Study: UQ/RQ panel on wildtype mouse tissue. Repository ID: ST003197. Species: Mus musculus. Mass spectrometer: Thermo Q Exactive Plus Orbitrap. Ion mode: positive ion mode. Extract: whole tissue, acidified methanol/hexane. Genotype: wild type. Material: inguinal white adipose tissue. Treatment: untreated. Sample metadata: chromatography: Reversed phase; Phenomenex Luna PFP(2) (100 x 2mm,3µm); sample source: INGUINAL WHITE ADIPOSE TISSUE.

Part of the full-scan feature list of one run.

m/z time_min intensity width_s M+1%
605.5 10.91 1.6e4 3 -
610.2 10.92 1.5e4 3 -
760.6 10.95 1.8e4 5 -
605.5 10.96 1.5e4 1 -
605.5 10.96 1.7e4 2 50
749.5 10.96 1.1e4 21 -
760.6 10.97 1.5e4 1 -
603.5 10.99 1.6e4 4 -
684.2 11.00 2.0e4 25 -
605.5 11.01 1.7e4 4 46
601.5 11.01 1.6e4 15 -
603.5 11.03 1.6e4 2 -
604.5 11.03 9.1e3 4 -
665.5 11.05 9.9e3 30 -
603.5 11.06 1.4e4 2 -
605.5 11.07 1.9e4 1 -
603.5 11.08 1.5e4 1 -
758.6 11.09 2.1e4 9 -
603.5 11.09 1.4e4 1 -
606.6 11.11 8.9e3 4 -
605.5 11.12 1.9e4 3 -
603.5 11.13 1.7e4 2 -
758.6 11.14 2.0e4 3 -
605.5 11.14 1.9e4 1 -
610.2 11.14 1.6e4 2 -
603.5 11.16 2.0e4 2 -
601.5 11.16 1.7e4 6 49
758.6 11.17 2.1e4 6 -
603.5 11.19 1.8e4 4 -
612.2 11.20 9.2e3 20 -
815.7 11.21 9.1e3 2 -
605.5 11.22 1.7e4 2 -
603.5 11.25 1.8e4 3 40
605.5 11.25 1.6e4 1 -
605.5 11.27 1.6e4 2 47
603.5 11.30 1.5e4 1 43
605.5 11.30 1.7e4 1 -
836.5 11.30 1.2e4 15 -
815.7 11.31 1.1e4 2 -
603.5 11.31 1.6e4 1 41
605.5 11.32 1.9e4 1 -
611.2 11.34 1.1e4 29 -
603.5 11.35 1.7e4 2 -
605.5 11.37 1.5e4 1 -
836.5 11.37 1.2e4 9 -
603.5 11.37 1.5e4 2 -
832.2 11.37 1.1e4 59 -
724.5 11.37 1.0e4 9 -
605.5 11.38 1.5e4 1 55
716.5 11.40 1.0e4 20 -
605.5 11.40 1.7e4 1 -
603.5 11.40 1.3e4 1 -
669.4 11.41 1.0e4 1 -
603.5 11.42 1.6e4 1 45
605.5 11.42 1.7e4 2 -
605.5 11.45 1.7e4 1 -
603.5 11.47 1.8e4 2 -
836.5 11.47 1.2e4 2 -
603.5 11.49 1.6e4 1 -
